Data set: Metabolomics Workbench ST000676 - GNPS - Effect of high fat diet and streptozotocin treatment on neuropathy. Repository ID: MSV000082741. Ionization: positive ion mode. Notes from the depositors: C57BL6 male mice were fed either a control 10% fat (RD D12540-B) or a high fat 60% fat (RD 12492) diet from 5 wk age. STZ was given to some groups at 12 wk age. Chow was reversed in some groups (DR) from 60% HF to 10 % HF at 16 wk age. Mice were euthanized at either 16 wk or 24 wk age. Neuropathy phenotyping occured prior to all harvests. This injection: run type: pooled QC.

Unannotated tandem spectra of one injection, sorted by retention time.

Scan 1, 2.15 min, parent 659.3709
mass:
87.0555; 127.0976; 128.1180; 129.1021; 129.1375; 177.1071; 599.1654; 659.3716
rel_int:
17; 2; 2; 69; 2; 2; 4; 100

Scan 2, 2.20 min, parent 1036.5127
mass:
119.0860; 263.1292; 397.2016; 411.1795; 531.2715; 548.3014; 1036.5065
rel_int:
4; 3; 6; 4; 100; 35; 42

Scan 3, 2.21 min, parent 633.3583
mass:
102.1272; 103.0875; 355.2805; 377.1988; 531.2702; 573.3431; 573.4157; 633.3583
rel_int:
8; 10; 11; 8; 9; 12; 100; 98

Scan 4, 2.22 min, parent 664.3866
mass:
132.1377; 133.0980; 184.0680; 355.2675; 402.2675; 464.3248; 496.2727; 517.2036; 527.3012; 531.2709; 533.2834; 535.2180; 549.5050; 553.2677; 563.4155; 570.2438; 591.2914; 608.3917; 626.3248; 647.3544; 647.4028; 664.3793
rel_int:
3; 4; 3; 2; 2; 1; 2; 2; 3; 2; 2; 5; 6; 1; 1; 16; 4; 4; 3; 26; 3; 100

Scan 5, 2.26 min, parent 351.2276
mass:
89.0603; 90.0617; 133.0858; 134.0874; 151.0955; 152.0997; 310.1721; 334.3037; 351.2284
rel_int:
19; 8; 5; 6; 100; 41; 16; 67; 88

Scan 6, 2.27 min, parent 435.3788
mass:
59.0628; 82.9904; 102.1262; 103.0875; 117.0109; 147.0174; 147.0258; 153.0309; 159.0171; 165.0307; 183.0367; 183.0465; 229.0016; 353.1487; 375.2331; 376.3065; 377.1914; 379.0956; 379.1193; 394.1871; 435.3809
rel_int:
18; 4; 2; 2; 9; 6; 2; 1; 2; 12; 5; 7; 45; 5; 2; 3; 7; 7; 10; 3; 100

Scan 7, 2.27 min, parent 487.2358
mass:
151.0499; 176.9908; 178.9981; 195.0139; 217.0971; 219.0533; 235.1035; 235.1164; 281.0712; 307.1928; 353.1188; 364.2766; 426.2402; 426.2722; 427.2884; 428.3847; 429.3829; 430.0974; 443.2523; 444.2625; 469.2336; 487.2355
rel_int:
4; 4; 2; 3; 10; 4; 10; 5; 17; 2; 5; 4; 6; 2; 3; 2; 6; 9; 11; 46; 3; 100

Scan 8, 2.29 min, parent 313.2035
mass:
91.0549; 149.0226; 205.0858; 295.1949
rel_int:
25; 40; 13; 100

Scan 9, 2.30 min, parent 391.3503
mass:
59.0631; 149.0223; 167.0321; 235.1452; 261.1382; 279.1574; 391.3510
rel_int:
17; 100; 7; 4; 5; 12; 54

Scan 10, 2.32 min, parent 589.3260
mass:
59.0623; 311.2561; 459.2962; 587.4436; 589.3274
rel_int:
10; 3; 1; 1; 100

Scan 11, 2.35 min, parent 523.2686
mass:
59.0623; 184.0727; 235.1504; 283.1763; 301.1503; 313.1346; 331.1450; 331.1614; 382.3208; 463.3043; 464.3120; 465.2340; 506.2436; 523.2681
rel_int:
10; 3; 1; 1; 1; 1; 1; 1; 3; 3; 1; 1; 1; 100

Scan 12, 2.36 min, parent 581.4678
mass:
59.0629; 219.1696; 301.1306; 301.1451; 302.1454; 302.2094; 303.1228; 303.1472; 429.1755; 460.2243; 477.1922; 477.2508; 496.2910; 521.1863; 521.2906; 524.3651; 581.4730
rel_int:
6; 1; 6; 10; 18; 1; 1; 14; 2; 1; 2; 5; 1; 1; 4; 1; 100

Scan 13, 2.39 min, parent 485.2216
mass:
141.0697; 147.0241; 159.0751; 213.1641; 223.0496; 241.0588; 241.1918; 271.2105; 279.1137; 297.1229; 324.3266; 335.1737; 343.3309; 361.0837; 373.0923; 427.3684; 427.3959; 429.1591; 443.2562; 485.2204
rel_int:
1; 1; 1; 2; 12; 1; 1; 1; 4; 3; 3; 1; 2; 1; 5; 1; 3; 28; 1; 100

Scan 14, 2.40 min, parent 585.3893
mass:
89.0598; 133.0842; 134.0886; 177.1110; 178.1148; 221.1379; 327.2045; 328.2053; 371.2258; 372.2306; 567.4438; 568.4496; 583.6168; 585.3873
rel_int:
13; 30; 8; 18; 6; 4; 4; 3; 100; 98; 4; 38; 6; 16

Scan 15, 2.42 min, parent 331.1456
mass:
91.0546; 119.0829; 149.0231; 150.0217; 193.0972; 205.1015; 206.0901; 206.1040; 219.1135; 220.1249; 223.1492; 225.0672; 235.1471; 236.1163; 237.1658; 251.1373; 257.2658; 281.1086; 299.1232; 313.3299; 314.1455; 331.1450
rel_int:
7; 8; 7; 11; 7; 15; 6; 4; 4; 91; 11; 10; 94; 5; 9; 7; 5; 12; 3; 6; 12; 100

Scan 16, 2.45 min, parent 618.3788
mass:
88.0771; 88.1138; 321.2007; 336.1753; 341.2902; 400.1793; 459.2214; 477.2372; 577.4692; 601.3135; 618.3759
rel_int:
1; 12; 5; 1; 2; 3; 2; 2; 6; 6; 100

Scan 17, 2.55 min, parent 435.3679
mass:
117.0038; 133.0836; 147.1175; 165.0244; 165.0384; 177.1119; 183.0396; 229.0037; 239.1492; 261.0428; 293.2429; 375.2009; 379.1048; 399.3242; 400.3303; 417.3336
rel_int:
3; 38; 4; 16; 4; 50; 51; 64; 100; 10; 16; 49; 24; 6; 13; 29

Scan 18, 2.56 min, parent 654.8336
mass:
337.0236; 393.0862; 469.1190; 525.1794; 581.2424; 582.2480; 637.3047; 638.3098
rel_int:
5; 5; 3; 16; 56; 8; 100; 26

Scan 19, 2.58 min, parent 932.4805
mass:
581.2421; 637.3032; 654.3290; 932.4848
rel_int:
10; 100; 64; 17

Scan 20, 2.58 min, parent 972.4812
mass:
581.2435; 637.3040; 638.3095; 654.3306; 972.4803
rel_int:
15; 100; 4; 33; 28

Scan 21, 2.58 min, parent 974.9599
mass:
581.2407; 637.3027; 638.3090; 639.3129; 640.3145; 654.3276; 659.2850; 966.4510; 974.9568
rel_int:
15; 100; 12; 6; 3; 18; 69; 4; 84

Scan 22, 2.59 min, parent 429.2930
mass:
85.0291; 295.1939; 309.2090; 310.1991; 369.2296; 369.2469; 429.2992
rel_int:
1; 12; 24; 1; 4; 6; 100

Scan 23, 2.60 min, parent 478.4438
mass:
88.1121; 306.3013; 306.3202; 324.3269; 478.4437
rel_int:
92; 8; 25; 16; 100

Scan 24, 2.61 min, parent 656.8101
mass:
525.1780; 526.1816; 527.1839; 581.2437; 582.2486; 583.2482; 637.3043; 638.3072; 639.3120; 640.3170; 654.3310; 656.8085
rel_int:
3; 4; 8; 13; 8; 39; 42; 5; 100; 7; 6; 15

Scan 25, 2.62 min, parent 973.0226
mass:
581.2422; 582.2455; 637.3052; 638.3094; 654.3313; 655.3359
rel_int:
16; 6; 100; 54; 29; 15

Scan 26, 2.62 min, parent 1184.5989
mass:
397.1981; 531.2743; 548.3004; 637.3049; 1184.6006
rel_int:
6; 100; 12; 5; 45

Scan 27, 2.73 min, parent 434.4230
mass:
88.1123; 119.0870; 120.0899; 123.0813; 131.0854; 135.0797; 211.0847; 283.1460; 349.2078; 353.3054; 357.1828; 377.0974; 378.0857; 381.3172; 393.2119; 399.2378; 399.3089; 399.3287; 417.1541; 417.2166; 417.3369; 434.4236
rel_int:
100; 10; 6; 3; 3; 11; 7; 4; 10; 4; 6; 4; 9; 12; 13; 15; 4; 19; 9; 45; 12; 93

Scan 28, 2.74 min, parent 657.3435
mass:
527.1890; 528.1881; 583.2520; 584.2504; 637.3084; 638.3101; 639.3126; 640.3135; 657.3383
rel_int:
4; 4; 9; 25; 6; 6; 10; 100; 41

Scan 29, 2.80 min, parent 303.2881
mass:
71.0861; 107.0724; 161.0946; 241.0735
rel_int:
4; 100; 7; 32

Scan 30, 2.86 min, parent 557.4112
mass:
159.0796; 160.0838; 175.0159; 484.2043; 540.2596; 557.4131
rel_int:
11; 6; 3; 7; 100; 12

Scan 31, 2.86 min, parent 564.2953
mass:
161.9642; 443.2226; 461.2417; 504.2782; 547.3292; 564.2972
rel_int:
4; 50; 5; 100; 8; 46

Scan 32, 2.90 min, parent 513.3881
mass:
59.0626; 133.0845; 177.1118; 240.2371; 313.3107; 321.2113; 357.3399; 384.2367; 453.1583; 453.1949; 453.2246; 496.3641; 504.8730; 513.3842
rel_int:
2; 3; 3; 16; 5; 2; 3; 9; 3; 9; 5; 10; 80; 100

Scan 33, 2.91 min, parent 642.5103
mass:
89.0617; 102.1285; 133.0836; 175.1144; 265.1646; 302.1490; 311.2951; 415.2496; 449.2367; 501.2886; 510.2973; 522.3715; 522.3915; 526.2847; 625.2711; 625.3495; 625.4604; 625.4883; 642.5188
rel_int:
1; 3; 2; 1; 3; 1; 2; 4; 1; 2; 3; 3; 3; 2; 11; 2; 3; 20; 100

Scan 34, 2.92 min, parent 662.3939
mass:
88.1111; 132.0262; 132.1103; 132.1418; 175.1208; 184.0683; 197.1033; 383.3033; 384.2462; 433.1567; 488.2979; 488.3220; 510.2878; 543.2883; 547.4795; 601.2056; 601.2294; 602.1956; 602.2236; 602.2433; 602.2729; 662.3943
rel_int:
8; 1; 4; 2; 1; 1; 2; 2; 1; 1; 7; 3; 1; 1; 2; 6; 4; 3; 6; 8; 4; 100

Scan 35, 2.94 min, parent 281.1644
mass:
122.0319; 149.0224; 150.0259; 151.0281; 205.0845; 206.0869; 207.0929; 281.1662
rel_int:
4; 48; 73; 100; 5; 8; 21; 21

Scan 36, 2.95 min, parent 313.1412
mass:
91.0539; 149.0218; 170.0807; 205.0855; 239.0705; 296.1998
rel_int:
62; 100; 3; 33; 9; 4

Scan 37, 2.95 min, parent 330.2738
mass:
65.0459; 91.0547; 137.1299; 149.0220; 205.0910; 229.1519; 239.0640; 270.2856; 294.3129; 295.2434; 312.3217; 313.1415; 313.2832; 330.2754
rel_int:
4; 49; 3; 77; 35; 4; 4; 11; 3; 11; 8; 100; 13; 84

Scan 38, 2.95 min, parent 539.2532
mass:
77.0399; 107.0485; 117.0672; 121.0656; 131.0863; 131.0947; 133.0664; 141.0697; 144.0556; 145.0649; 159.0788; 175.0140; 184.0727; 231.0768; 253.1252; 299.1488; 483.1968; 521.4006; 539.2547
rel_int:
1; 2; 2; 1; 1; 1; 1; 1; 1; 1; 18; 6; 2; 7; 4; 1; 17; 2; 100

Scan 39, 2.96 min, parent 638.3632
mass:
337.0197; 525.1605; 526.1686; 526.1934; 581.2423; 582.2415
rel_int:
11; 13; 5; 17; 15; 100

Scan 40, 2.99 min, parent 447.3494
mass:
89.0594; 133.0903; 149.0213; 159.0195; 215.0818; 342.9709; 429.2433; 429.3130; 438.8387; 447.3449
rel_int:
24; 11; 16; 12; 35; 18; 20; 30; 97; 100

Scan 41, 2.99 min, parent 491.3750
mass:
133.0874; 147.1217; 221.1395; 362.1872; 435.1709; 435.1925; 448.2762; 474.3160; 474.3495; 482.8503; 491.3757
rel_int:
5; 5; 9; 43; 26; 13; 4; 75; 9; 29; 100

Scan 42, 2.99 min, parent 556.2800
mass:
159.0830; 175.0093; 223.0603; 224.0680; 225.0531; 267.9984; 268.9917; 281.0591; 283.0511; 299.0786; 355.0748; 356.0673; 357.0716; 371.0954; 372.0969; 373.1035; 483.1951; 539.1690; 539.2569; 539.2928; 539.4073; 556.2729
rel_int:
9; 6; 10; 4; 5; 6; 14; 10; 5; 4; 5; 5; 30; 5; 9; 29; 10; 3; 100; 6; 7; 38

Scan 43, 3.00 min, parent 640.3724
mass:
60.0819; 102.1276; 297.2848; 517.3833; 555.2671; 623.2729; 640.3757
rel_int:
2; 11; 5; 14; 4; 15; 100

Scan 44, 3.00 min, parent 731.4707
mass:
291.2439; 659.8857; 722.9586; 722.9916; 731.4700
rel_int:
6; 5; 80; 8; 100

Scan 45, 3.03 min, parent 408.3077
mass:
81.0184; 94.0273; 149.0223; 150.0870; 164.0999; 167.0383; 178.1166; 192.1328; 206.1509; 220.1749; 221.1745; 222.1782; 248.1640; 250.1771; 266.1717; 362.3050; 391.2888; 391.3496; 406.2933; 408.3080
rel_int:
6; 3; 13; 3; 5; 5; 5; 3; 10; 4; 51; 5; 4; 76; 23; 17; 8; 5; 19; 100

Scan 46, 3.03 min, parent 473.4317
mass:
59.0631; 88.1123; 413.2578; 473.4328
rel_int:
24; 69; 4; 100

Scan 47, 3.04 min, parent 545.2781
mass:
183.0399; 229.0027; 379.1103; 435.1699; 545.2789
rel_int:
11; 24; 11; 100; 51

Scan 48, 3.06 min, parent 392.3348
mass:
57.0749; 71.0883; 149.0224; 150.0246; 167.0289; 168.0370; 262.1490; 279.1678; 280.1595; 320.9006
rel_int:
4; 6; 100; 60; 15; 17; 7; 14; 6; 4

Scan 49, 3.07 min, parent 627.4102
mass:
219.1748; 627.4164
rel_int:
100; 97

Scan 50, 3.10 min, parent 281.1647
mass:
122.0288; 123.0341; 149.0229; 150.0260; 151.0281; 205.0786; 206.0850; 207.0915; 239.1466; 281.1622
rel_int:
4; 5; 60; 96; 100; 5; 9; 34; 4; 28

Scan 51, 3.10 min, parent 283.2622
mass:
97.1027; 97.1103; 111.0768; 114.9627; 121.1024; 135.1215; 139.1160; 149.1290; 151.0233; 152.0345; 153.1267; 163.1468; 171.0160; 171.0280; 199.1679; 227.0838; 247.2421; 265.2146; 265.2422; 283.2601
rel_int:
8; 3; 12; 35; 13; 3; 13; 23; 7; 14; 11; 11; 7; 11; 8; 9; 18; 19; 9; 100

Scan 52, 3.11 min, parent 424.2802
mass:
174.1510; 237.1504; 239.1499; 309.2090; 323.2288; 383.2486; 383.2765; 407.3453; 407.3548; 424.2787
rel_int:
4; 8; 6; 7; 100; 7; 6; 8; 9; 23

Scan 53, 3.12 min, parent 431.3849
mass:
59.0625; 119.0839; 153.0642; 211.0896; 373.2996; 413.2377; 414.2267; 431.3808
rel_int:
19; 24; 31; 32; 21; 22; 11; 100

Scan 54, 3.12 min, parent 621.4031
mass:
59.0632; 89.0667; 335.1555; 612.8856; 621.4123
rel_int:
4; 5; 5; 61; 100

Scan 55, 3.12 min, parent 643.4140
mass:
219.1726; 282.1758; 291.2243; 291.2441; 523.4055; 626.3291; 626.4739; 634.9051; 643.4137
rel_int:
4; 5; 5; 3; 17; 5; 9; 100; 75

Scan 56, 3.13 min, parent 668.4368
mass:
59.0605; 309.2065; 309.2236; 309.2388; 310.2174; 323.2272; 324.2268; 384.2475; 384.2613; 607.5004; 608.2833; 608.4069; 608.4661; 608.5065; 608.5330; 633.3321; 650.5203; 651.2796; 651.3066; 659.8939; 668.4437
rel_int:
11; 47; 20; 6; 56; 39; 48; 16; 7; 17; 6; 9; 9; 58; 6; 6; 9; 12; 23; 6; 100

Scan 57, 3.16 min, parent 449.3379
mass:
59.0615; 104.9924; 307.2483; 315.2436; 367.2823; 389.2591; 393.0600; 449.3441
rel_int:
25; 8; 7; 6; 100; 44; 4; 72

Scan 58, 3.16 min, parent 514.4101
mass:
113.0602; 125.0276; 171.0270; 227.0794; 423.3118; 479.3866; 496.2776; 497.3504; 497.3805; 497.4128; 514.4044
rel_int:
2; 4; 5; 6; 36; 42; 13; 4; 15; 24; 100

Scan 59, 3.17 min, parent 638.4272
mass:
59.0625; 578.1636; 578.2383; 581.2624; 582.2446; 621.2887; 621.3181; 621.3685; 636.4045; 638.4296
rel_int:
13; 1; 1; 2; 11; 4; 5; 1; 1; 100

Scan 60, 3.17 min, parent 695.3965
mass:
59.0616; 350.3091; 351.3062; 580.5345; 695.3979
rel_int:
4; 4; 100; 25; 15

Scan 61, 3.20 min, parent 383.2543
mass:
323.2238; 341.2407; 383.2549
rel_int:
89; 5; 100

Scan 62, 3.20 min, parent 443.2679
mass:
309.2090; 323.2268; 341.2378; 383.2504; 443.2668
rel_int:
86; 90; 4; 35; 100

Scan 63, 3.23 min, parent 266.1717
mass:
115.0563; 123.0794; 149.0214; 150.0272; 231.1237; 266.1721
rel_int:
3; 6; 8; 13; 5; 100
